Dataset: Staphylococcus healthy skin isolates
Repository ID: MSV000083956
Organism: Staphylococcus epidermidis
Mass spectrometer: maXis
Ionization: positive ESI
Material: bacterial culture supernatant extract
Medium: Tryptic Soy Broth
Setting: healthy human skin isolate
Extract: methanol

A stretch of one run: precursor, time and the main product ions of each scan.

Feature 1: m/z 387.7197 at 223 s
(107.0518 8); (110.0710 8); (127.0828 9); (166.0685 8); (167.9068 7); (180.0522 7); (186.0886 10); (187.0813 10); (192.0352 8); (199.0794 9)
(203.1170 29); (213.1254 8); (215.1232 19); (217.1331 17); (227.0879 7); (228.1166 11); (229.0891 17); (229.1561 100); (230.1535 14); (240.9948 10)
(245.1354 22); (250.1196 8); (257.1440 10); (261.0877 9); (271.1752 9); (273.1847 10); (278.1584 9); (285.1324 16); (299.1417 8); (302.1611 29)
(303.1351 8); (311.1212 12); (359.2080 9); (367.0419 7); (369.1832 8); (386.1535 9)

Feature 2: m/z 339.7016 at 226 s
(107.0395 11); (110.0695 9); (116.0700 100); (117.0638 8); (118.0774 7); (125.0685 6); (171.1135 6); (185.0623 6); (185.1108 14); (186.1026 8)
(195.0908 10); (196.9951 11); (197.0929 6); (197.1177 7); (205.1684 9); (211.1429 5); (212.1182 31); (213.1279 8); (239.1288 4); (241.1173 6)
(249.0688 5); (258.0657 4); (261.1188 5); (280.1784 12); (308.1717 7); (323.1258 9); (325.1332 13); (325.1868 14); (325.2085 10); (326.1475 6)
(326.1945 8); (327.1686 11); (336.1669 5); (338.1760 9)

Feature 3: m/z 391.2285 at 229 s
(116.0723 11); (124.1100 6); (131.0476 6); (133.0623 5); (169.1334 6); (172.1122 5); (173.0982 30); (188.1393 11); (190.1214 10); (199.0621 5)
(203.1098 6); (220.0317 6); (228.1398 5); (228.1781 7); (229.1555 7); (230.0960 8); (231.1527 7); (232.1428 5); (243.1219 6); (245.1443 7)
(254.1482 5); (255.1410 5); (257.0866 7); (261.1642 100); (262.1662 12); (263.1513 6); (268.1047 5); (272.1499 11); (273.1266 7); (277.1582 15)
(279.1374 10); (326.1995 5); (339.2112 9); (344.1747 6); (373.2148 28); (391.2235 11)

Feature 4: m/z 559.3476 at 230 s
(86.0968 2); (102.0552 3); (116.0710 5); (118.0879 2); (171.1501 2); (199.1495 3); (204.1392 54); (205.1411 4); (211.1465 3); (215.0855 3)
(215.1394 100); (216.1429 15); (217.1463 3); (229.1543 12); (236.1358 4); (237.1260 3); (244.1345 3); (245.1097 3); (263.1382 3); (264.1297 2)
(296.1063 3); (296.1960 2); (317.2255 11); (328.2307 2); (344.1763 7); (345.2190 22); (346.2189 4); (360.1876 13); (361.2011 2); (559.3414 17)

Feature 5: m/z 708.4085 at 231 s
(183.1523 8); (199.1149 5); (205.1382 4); (211.1068 5); (211.1445 13); (215.1397 5); (225.1001 4); (227.1000 5); (229.1559 27); (230.1110 13)
(230.1558 5); (231.1129 5); (242.1278 100); (243.1305 19); (244.1294 10); (245.1272 6); (263.1367 5); (269.1406 4); (284.1214 4); (301.2589 5)
(318.1204 7); (326.2102 17); (337.2034 9); (342.1835 4); (344.1845 8); (355.2116 50); (356.2217 9); (360.1932 4); (365.2030 5); (383.2074 43)
(384.2100 10); (455.2753 4); (478.2699 7); (496.3159 5); (706.3750 4); (708.4071 95)

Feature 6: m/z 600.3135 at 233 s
(116.0701 18); (179.0565 6); (183.1271 7); (183.1494 14); (191.0633 6); (211.1179 5); (211.1454 22); (213.0844 6); (217.1200 5); (225.0881 6)
(229.1528 55); (230.1127 57); (230.1572 7); (245.1386 13); (247.1195 61); (248.1151 8); (255.1171 5); (263.1349 13); (273.1457 7); (275.1140 43)
(276.1168 6); (283.1064 6); (326.2091 32); (327.2024 5); (344.1787 7); (360.1914 44); (361.1974 5); (372.1659 44); (373.1677 14); (380.1484 6)
(457.2552 5); (485.2516 100); (486.2530 18); (487.2657 6); (598.3312 8); (600.3113 60)

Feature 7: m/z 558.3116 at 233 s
(110.0682 14); (116.0722 29); (148.0604 19); (179.0882 12); (183.1507 19); (199.1154 23); (215.1394 65); (217.1212 17); (219.1106 19); (227.1064 19)
(229.1551 71); (235.1333 14); (236.1031 15); (236.1405 100); (237.1172 29); (237.1471 19); (238.0780 23); (245.1127 20); (247.1462 25); (255.1116 13)
(263.1223 17); (264.1371 60); (287.1702 12); (312.1794 15); (321.1747 12); (332.1228 14); (337.2211 22); (344.1775 12); (360.1961 71); (361.1919 17)
(365.2181 15); (372.1257 13); (473.2502 14); (493.2653 17); (503.1787 13); (556.3931 12)

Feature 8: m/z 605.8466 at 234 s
(116.0681 17); (120.0784 26); (129.1068 18); (170.1359 17); (186.1251 44); (223.1071 70); (224.1116 40); (227.1011 27); (229.1567 50); (230.1116 46)
(234.1526 19); (244.1291 100); (245.1232 31); (252.1317 17); (254.1815 19); (283.1957 17); (298.1806 20); (299.1723 17); (299.2087 21); (300.2066 17)
(313.1515 39); (326.2039 30); (327.2089 19); (331.1640 18); (343.2021 19); (370.1667 38); (371.1744 17); (384.2196 22); (391.2386 19); (412.2159 33)
(412.2943 28); (413.2803 19); (430.2316 19); (446.2617 18); (543.3318 23); (604.3021 55)

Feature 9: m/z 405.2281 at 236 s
(101.0721 12); (116.0685 6); (130.0491 11); (130.0693 13); (134.0623 7); (147.0787 12); (148.0802 11); (162.1117 7); (169.1338 7); (185.1703 11)
(195.0985 7); (195.1524 6); (207.1383 7); (219.1088 6); (221.0968 6); (223.1395 7); (223.1578 11); (227.1041 33); (229.1080 9); (229.1371 21)
(230.1368 6); (231.1300 6); (243.1497 24); (244.1326 100); (245.1297 18); (257.1272 15); (296.2095 7); (324.2061 14); (342.1830 8); (342.2146 18)
(370.2132 19); (371.2080 12); (385.1686 8); (387.7070 6); (391.2735 7); (403.1800 7)

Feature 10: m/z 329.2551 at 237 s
(98.0402 6); (116.0676 7); (154.1081 7); (158.0683 3); (158.0878 7); (159.0658 10); (160.0812 3); (169.0947 5); (172.1176 3); (175.1149 8)
(182.0607 4); (197.1271 7); (213.1655 5); (226.2194 3); (227.1054 6); (234.1090 3); (241.1835 7); (242.0953 6); (249.1017 4); (249.1481 6)
(269.2147 4); (270.1759 3); (271.2003 3); (291.2055 4); (293.1795 3); (293.2099 2); (311.1064 4); (311.2023 27); (312.1724 4); (312.1990 6)
(312.2254 3); (313.1694 3); (313.2051 7); (327.1747 4); (327.2078 7); (329.2592 100)

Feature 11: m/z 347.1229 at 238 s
(102.0512 1); (116.0701 2); (120.0665 2); (165.1261 1); (166.0937 1); (169.0835 1); (180.1122 1); (181.0801 2); (182.0797 1); (183.0945 1)
(185.0844 1); (187.0428 1); (200.1108 1); (202.1318 1); (204.1320 2); (209.1102 1); (214.0265 4); (214.0563 29); (215.0591 2); (216.0437 1)
(226.0240 1); (227.0615 3); (228.0696 1); (229.1213 1); (242.1678 1); (245.1428 1); (249.0794 1); (251.1539 1); (259.1301 1); (287.1180 1)
(294.1482 1); (317.2009 1); (331.1753 1); (340.1753 1); (345.1353 1); (347.1219 100)

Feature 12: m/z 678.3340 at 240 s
(116.0713 26); (183.1494 53); (195.1102 7); (202.1269 9); (211.1164 11); (211.1449 46); (212.1471 14); (215.1447 6); (226.1261 7); (229.1542 34)
(230.1087 7); (230.1586 9); (231.1084 7); (240.0540 27); (244.1328 9); (245.1164 34); (258.0633 81); (312.1967 6); (325.1425 99); (326.1349 22)
(326.2088 49); (327.1815 7); (327.2260 8); (342.1810 7); (344.1748 7); (350.1668 6); (353.1370 54); (368.1693 6); (396.1815 6); (450.1625 7)
(450.1930 11); (563.2630 18); (564.2678 16); (583.3157 6); (676.3832 13); (678.3359 100)

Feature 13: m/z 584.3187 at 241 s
(110.0590 9); (116.0723 37); (175.1151 10); (183.1496 58); (185.1646 10); (198.1272 21); (199.1056 12); (211.1417 60); (212.1433 19); (213.1596 11)
(223.0974 10); (226.1181 18); (227.1153 11); (230.1131 12); (231.1215 57); (245.0193 10); (245.1120 23); (259.1183 62); (260.1244 11); (268.2071 12)
(324.1346 14); (325.1824 12); (326.1495 10); (326.2065 100); (327.2049 30); (342.1927 14); (344.1813 29); (356.1754 53); (357.1700 15); (360.1487 12)
(360.1916 52); (423.1725 10); (424.2532 10); (469.1813 11); (469.2545 66); (470.2584 27)

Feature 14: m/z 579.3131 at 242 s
(110.0736 3); (116.0670 6); (126.0558 3); (160.1198 3); (167.1198 5); (181.0979 5); (195.1124 4); (204.1385 16); (217.1404 6); (218.1167 3)
(229.1572 12); (233.1732 4); (244.1325 5); (245.0721 8); (245.1136 100); (246.1180 15); (247.1198 4); (263.1369 3); (284.1215 3); (303.2061 7)
(331.2015 9); (332.2044 4); (342.1758 12); (356.1391 4); (360.1937 3); (371.1664 3); (373.1614 5); (427.2456 3); (427.2724 4); (432.7836 3)
(455.2592 11); (465.2321 3); (472.2880 6); (560.3234 3); (576.3239 3); (579.3179 8)

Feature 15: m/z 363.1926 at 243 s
(116.0729 22); (120.0713 24); (158.0609 16); (174.0870 17); (175.9969 10); (192.0849 17); (192.1038 27); (200.0944 20); (200.1627 13); (201.1181 18)
(230.1483 15); (242.2033 7); (243.1581 19); (247.1130 10); (254.1221 4); (260.1550 23); (280.1652 11); (289.1136 15); (290.1229 13); (290.8427 8)
(300.1823 14); (317.1892 50); (319.1594 6); (319.2109 10); (320.2123 27); (327.0961 24); (344.1743 17); (345.1777 100); (346.1857 38); (347.1419 8)
(347.1685 23); (361.1639 14); (361.1974 15); (363.1873 39)

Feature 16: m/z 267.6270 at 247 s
(90.0559 39); (110.0691 40); (166.0585 15); (167.0580 100); (167.1236 16); (168.0659 27); (178.1310 7); (185.0704 89); (186.0779 10); (191.0917 8)
(194.0640 16); (206.1336 20); (209.1058 24); (212.0839 14); (213.0458 29); (213.0643 54); (213.1004 4); (214.0655 22); (221.1375 44); (222.1262 14)
(223.1435 16); (225.1646 18); (227.1144 14); (227.1299 11); (233.0990 25); (234.0422 12); (235.0979 21); (242.1592 18); (249.1113 16); (251.1493 48)

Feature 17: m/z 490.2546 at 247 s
(106.0521 7); (110.0708 6); (120.0823 8); (123.1172 7); (146.0962 6); (155.0889 8); (179.0683 6); (183.1498 16); (186.0818 6); (211.1460 14)
(218.1004 6); (229.1241 13); (229.1560 100); (230.1534 26); (235.1117 8); (243.1319 7); (245.1317 7); (248.1157 6); (251.1541 7); (259.2169 9)
(262.0999 8); (273.1361 7); (276.1091 6); (277.1400 6); (279.1335 9); (285.1352 9); (294.0862 6); (326.1998 13); (360.1512 6); (381.7034 10)
(399.2025 6); (401.2511 7); (468.2520 9); (473.2423 11); (487.3045 9); (490.2552 13)

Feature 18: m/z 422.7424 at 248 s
(110.0702 10); (153.1021 11); (155.0828 9); (160.1195 16); (166.0900 8); (171.1449 7); (183.1461 10); (185.1004 8); (201.1436 8); (210.1054 8)
(229.1553 100); (230.1567 15); (237.1597 8); (237.2040 8); (239.1071 11); (242.0351 9); (244.1327 15); (245.1908 9); (255.1675 11); (256.1147 9)
(259.1399 24); (264.1375 12); (265.1306 10); (276.1498 9); (283.1524 9); (284.1400 8); (301.1635 10); (325.1514 25); (356.2014 8); (363.1469 9)
(372.2036 19); (374.1772 10); (378.2143 12); (382.1381 8); (403.1858 8); (407.1798 8)

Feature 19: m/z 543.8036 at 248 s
(87.0963 10); (116.0711 100); (120.0406 11); (183.1487 18); (201.1167 9); (202.1286 12); (203.0999 9); (207.1133 14); (211.1437 12); (217.1378 18)
(229.1557 63); (233.1176 15); (233.1424 25); (235.1516 9); (244.1291 13); (245.1107 31); (256.1840 14); (261.1118 18); (261.1345 16); (272.1102 9)
(272.1543 10); (298.2202 10); (308.1909 11); (322.1905 11); (337.2116 10); (337.2490 10); (338.2298 11); (342.2462 11); (349.2885 9); (359.6837 11)
(365.1671 10); (370.1253 9); (463.2325 10); (471.2630 11); (528.2881 9); (531.2781 9)

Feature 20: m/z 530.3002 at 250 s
(116.0704 18); (117.0482 8); (127.0939 10); (136.0399 7); (136.0707 8); (147.0760 9); (159.1044 10); (183.1517 7); (191.0882 10); (194.0605 9)
(195.1176 11); (211.1290 8); (215.1285 7); (216.1421 10); (226.1080 7); (227.1214 17); (229.1530 100); (231.1184 8); (239.1379 7); (253.1515 7)
(255.1158 7); (260.1984 7); (268.1463 9); (284.1215 7); (294.1621 9); (316.2004 12); (322.0935 7); (340.1901 12); (369.1238 10); (380.1542 11)
(393.2147 8); (410.2421 7); (450.2269 7); (492.2560 11); (513.2850 13); (528.3315 7)

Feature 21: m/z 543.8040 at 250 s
(91.0545 21); (110.0891 26); (116.0738 93); (117.0736 24); (167.1172 16); (169.1387 16); (171.1458 18); (183.1508 38); (185.0717 16); (191.0700 20)
(200.1505 20); (207.1154 100); (215.1435 22); (216.1426 16); (217.1337 28); (223.1469 23); (226.0716 20); (227.1055 19); (229.1562 74); (230.1529 17)
(234.1375 17); (236.0798 23); (245.1083 24); (252.1455 19); (255.1126 20); (286.1380 18); (298.1733 16); (300.1938 17); (326.2057 25); (329.1859 17)
(341.2313 22); (343.1932 18); (366.2290 16); (377.1895 16); (403.2116 18); (541.2676 20)

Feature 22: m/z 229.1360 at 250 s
(99.0824 7); (132.1006 29); (184.1687 25); (185.1067 7); (189.1089 6); (211.1094 11); (212.1544 15); (213.1480 8); (229.1321 100)

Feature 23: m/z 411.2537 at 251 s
(110.0751 3); (120.0786 3); (170.0487 3); (183.1183 2); (183.1511 4); (190.0709 2); (191.1159 2); (194.1177 2); (198.1130 3); (213.1292 5)
(215.1074 2); (218.1614 3); (225.0604 3); (225.0918 4); (227.1116 3); (229.1576 100); (230.1591 9); (241.1255 3); (242.1282 95); (243.1252 13)
(244.1304 7); (258.1126 2); (269.1411 4); (275.0567 2); (279.1745 3); (290.1600 3); (322.1648 2); (337.2013 4); (346.2053 6); (355.1703 3)
(355.2148 21); (356.2245 11); (383.2071 21); (384.1871 3); (400.2600 3); (409.2075 2)

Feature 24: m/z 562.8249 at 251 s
(98.0456 16); (116.0752 27); (117.0756 16); (118.0883 37); (148.0542 14); (154.1654 19); (171.1476 22); (172.1565 26); (188.1413 15); (199.1056 25)
(199.1433 64); (215.1378 24); (217.1311 26); (227.1050 33); (229.1552 41); (230.1475 14); (230.1821 31); (231.1534 32); (245.1130 42); (263.1390 17)
(307.1749 16); (326.1756 28); (341.2268 25); (342.1832 53); (344.1866 100); (345.1341 15); (345.1866 36); (359.2137 14); (365.1666 16); (375.2300 15)
(405.7002 15); (424.7029 20); (427.2451 15); (455.2481 23); (455.2723 36); (472.2415 17)

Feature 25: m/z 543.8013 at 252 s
(116.0710 100); (117.0727 5); (183.1502 7); (184.1467 3); (186.1707 3); (190.0907 4); (201.1212 4); (211.1455 4); (215.1379 7); (217.1411 4)
(218.0918 7); (227.1169 5); (229.1559 28); (230.1596 4); (233.1379 21); (234.1474 7); (245.1224 4); (255.1517 3); (261.1358 19); (284.1042 5)
(302.1995 5); (337.1479 6); (338.1847 3); (347.1459 3); (358.1856 8); (359.1776 3); (365.1584 6); (376.2099 4); (384.2168 4); (386.1864 4)
(432.2650 3); (471.2359 4); (473.2769 5); (477.2744 4); (505.2614 4); (533.2504 4)

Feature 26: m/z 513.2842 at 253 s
(116.0715 16); (147.0794 9); (155.0730 13); (165.1241 9); (167.1241 9); (171.1510 31); (185.0733 9); (187.0724 11); (187.1087 12); (199.1435 36)
(204.1348 11); (214.1586 9); (215.1380 26); (217.1277 13); (227.1177 10); (228.0992 10); (229.1508 15); (229.1707 14); (230.1752 14); (241.1333 14)
(243.1363 14); (244.1324 18); (245.1140 100); (251.1792 15); (253.0758 16); (254.0956 9); (255.1093 10); (267.1341 23); (271.1188 9); (282.0063 11)
(282.0821 12); (286.1732 16); (316.1634 11); (342.1770 14); (343.1881 19); (383.2300 17)

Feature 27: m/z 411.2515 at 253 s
(84.0399 4); (109.1062 5); (116.0733 9); (121.0401 4); (179.1176 3); (184.1597 3); (198.0892 3); (206.1031 3); (217.1587 4); (224.1191 3)
(225.1007 9); (227.1043 5); (229.1554 100); (230.1048 5); (230.1658 8); (231.1624 4); (242.0555 4); (242.1285 44); (243.1335 11); (247.1110 4)
(259.0912 5); (269.1262 6); (276.0580 4); (279.1389 4); (296.0939 4); (299.1727 4); (305.1647 3); (317.1926 3); (337.1971 11); (343.1643 4)
(355.1984 9); (359.2699 5); (383.1551 4); (383.2020 12); (384.2100 7); (393.2116 4)

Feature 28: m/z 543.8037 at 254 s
(116.0421 19); (116.0727 100); (117.0747 17); (171.0630 14); (176.0660 12); (183.1445 18); (211.1555 14); (215.1342 24); (217.1192 23); (218.1187 12)
(229.1594 56); (233.1389 32); (237.1584 15); (242.1392 13); (245.1015 27); (252.0813 13); (255.0981 13); (258.0930 13); (287.1336 13); (287.1810 12)
(296.1190 17); (297.1375 14); (326.2118 13); (337.1614 15); (358.1873 18); (364.1782 12); (376.1914 16); (382.0968 16); (386.1812 16); (424.2121 13)
(438.1805 12); (443.1985 17); (473.2977 26); (483.2673 14); (485.3141 13); (495.3021 12)

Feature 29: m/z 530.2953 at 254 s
(116.0698 28); (130.0650 14); (183.1513 29); (185.1341 20); (200.1412 19); (215.1405 15); (218.1552 14); (227.1048 16); (229.1490 100); (237.1138 15)
(243.1525 20); (244.1299 37); (249.0882 15); (251.1066 19); (255.1158 16); (256.1042 17); (256.1482 15); (263.1406 15); (272.1573 32); (284.1368 16)
(299.1423 25); (300.1474 21); (302.1154 17); (302.1488 16); (317.1341 16); (333.1783 15); (362.2035 14); (365.6581 25); (370.2221 16); (379.2642 17)
(393.1069 18); (413.2401 18); (418.1995 15); (436.7285 15); (449.7748 17); (530.2969 65)

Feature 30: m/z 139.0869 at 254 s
(121.0785 19); (139.0863 100)

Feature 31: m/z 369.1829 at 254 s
(86.0964 42); (95.0868 56); (101.0695 49); (112.0768 88); (116.0743 40); (127.0493 34); (148.0681 32); (169.0705 46); (169.1609 77); (175.1123 58)
(175.1349 32); (183.1498 68); (186.1388 27); (188.0974 28); (189.0940 38); (197.1593 27); (202.1143 30); (214.1203 34); (216.1608 28); (217.0767 34)
(228.1056 36); (229.1535 48); (231.1275 30); (231.1518 66); (244.1581 38); (250.0908 37); (283.1583 33); (305.1714 70); (327.2133 32); (329.0734 34)
(337.0866 40); (355.1653 40); (356.1533 30); (367.1497 63); (367.2363 38); (369.1832 100)

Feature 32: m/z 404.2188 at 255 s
(116.0765 43); (130.0349 17); (130.0667 24); (158.0610 16); (168.1233 14); (195.1106 14); (198.1302 16); (204.1407 16); (211.1857 41); (215.1383 22)
(218.1163 16); (218.1551 55); (219.1331 14); (223.1484 41); (226.0927 19); (229.1367 59); (230.1586 14); (231.0775 17); (233.0345 18); (244.1279 77)
(245.1248 30); (254.1456 15); (255.1723 15); (260.2033 27); (272.1480 19); (277.1887 15); (288.1045 19); (324.1778 17); (367.2549 24); (370.2070 51)
(384.2906 14); (385.1739 15); (386.2098 22); (391.2654 57); (402.1456 20); (404.2136 100)

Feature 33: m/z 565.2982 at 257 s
(120.0797 8); (159.1139 7); (171.1581 7); (193.1008 27); (194.1024 9); (199.1032 10); (199.1396 16); (217.1342 12); (221.0975 50); (226.1243 28)
(227.1026 8); (229.1593 25); (230.1141 100); (230.1628 10); (231.0938 9); (231.1971 9); (242.0685 8); (245.1221 15); (246.1302 10); (262.1246 9)
(263.1308 13); (299.1268 7); (301.1173 8); (307.1089 8); (316.1800 12); (329.1738 12); (335.1282 8); (344.1779 27); (358.2040 9); (375.1762 7)
(413.2353 7); (446.1979 10); (456.2171 7); (468.2378 7); (472.2415 8); (546.7723 7)

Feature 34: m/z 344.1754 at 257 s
(110.0711 13); (116.0607 15); (130.0439 8); (147.0764 14); (155.1377 19); (163.0805 15); (182.1402 8); (186.1028 17); (214.0533 4); (221.1590 13)
(222.1662 16); (226.0558 9); (228.1023 13); (229.1531 20); (230.1113 9); (232.1043 7); (237.0662 10); (238.0516 13); (248.0926 9); (249.1582 26)
(251.1410 11); (272.1512 11); (288.1436 7); (297.2066 6); (301.1943 16); (325.2542 7); (328.2183 16); (331.2115 5); (342.1974 6); (344.1704 100)

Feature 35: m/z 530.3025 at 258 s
(116.0657 22); (120.0819 14); (132.1089 13); (155.0766 11); (166.0844 40); (183.1528 12); (203.0968 12); (209.1749 15); (211.0860 12); (213.1612 14)
(218.1545 12); (229.1094 24); (229.1545 100); (230.1569 18); (239.1516 12); (240.1404 12); (246.1402 11); (257.1342 12); (260.1830 14); (264.1127 14)
(264.1657 72); (265.1642 30); (267.1579 11); (299.1355 27); (302.1378 12); (323.1288 13); (328.1375 13); (331.1292 11); (344.1895 11); (363.2125 13)
(376.2263 12); (398.2167 12); (399.1949 15); (467.1674 12); (491.2598 12); (530.2979 80)

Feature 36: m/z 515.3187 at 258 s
(86.0807 17); (116.0647 20); (144.1064 18); (160.1115 25); (161.1125 25); (171.1501 23); (174.1251 20); (188.0673 12); (199.1447 27); (206.0776 12)
(213.1356 16); (215.1309 17); (216.1376 27); (217.1290 13); (227.1029 12); (229.1079 17); (229.1557 30); (230.1608 13); (241.1523 12); (245.1112 100)
(246.1252 17); (253.1618 15); (256.0697 14); (273.1925 23); (284.1184 13); (291.1163 18); (296.1323 13); (301.2006 19); (358.2227 21); (384.2353 13)
(402.1676 15); (412.2700 13); (427.2729 18); (438.2174 14); (441.3138 12); (469.2330 12)

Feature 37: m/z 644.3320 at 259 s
(116.0718 3); (169.0730 3); (181.0974 5); (183.1487 8); (213.1184 7); (215.1380 4); (226.1556 3); (227.1292 4); (229.1534 100); (230.1111 7)
(230.1589 23); (241.1181 4); (244.1320 5); (245.1147 4); (255.1117 8); (257.1561 14); (258.1574 4); (270.1291 4); (283.0752 3); (283.1022 12)
(296.1659 5); (340.1889 10); (341.1909 4); (344.1676 5); (360.1934 7); (361.2034 4); (372.1612 4); (380.1561 8); (388.1922 13); (416.1350 4)
(416.1851 10); (417.1878 4); (465.2502 4); (493.2541 5); (624.3447 7); (644.3328 21)

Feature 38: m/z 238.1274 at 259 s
(160.0799 10); (165.0544 4); (171.9023 9); (192.0846 7); (208.0786 5); (221.0711 13); (223.0807 11); (238.1262 100)

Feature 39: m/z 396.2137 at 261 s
(86.1004 7); (116.0677 15); (117.0776 7); (128.0037 7); (132.0977 18); (183.1493 13); (185.1254 10); (194.0407 7); (194.1240 7); (197.1264 8)
(212.0568 6); (229.1544 100); (230.1620 16); (231.1302 10); (234.1181 6); (240.0474 8); (244.1075 11); (246.1011 6); (251.0666 7); (253.1218 8)
(257.1149 7); (258.0627 11); (273.1557 8); (277.1363 8); (282.1539 6); (286.1708 7); (292.1121 10); (294.1228 6); (301.1093 9); (304.1329 6)
(325.1399 19); (326.1445 8); (353.1462 19); (354.1390 14); (379.1813 8); (382.2100 7)

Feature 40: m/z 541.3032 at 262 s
(93.0153 3); (103.0534 3); (116.0724 12); (120.0813 3); (165.1011 3); (180.1220 5); (195.0721 3); (200.1001 3); (200.1490 3); (206.9988 3)
(215.1155 25); (218.1435 3); (225.1470 3); (228.1007 4); (228.1397 4); (229.1494 8); (235.1515 3); (244.0998 3); (265.1804 4); (271.1809 73)
(272.1820 14); (280.1410 3); (283.1803 3); (290.1749 3); (292.1241 3); (299.1799 8); (311.2114 3); (317.1170 3); (327.1690 100); (328.1696 16)
(329.1746 3); (354.0758 3); (357.1663 4); (483.2931 3); (539.2781 3); (541.3000 11)
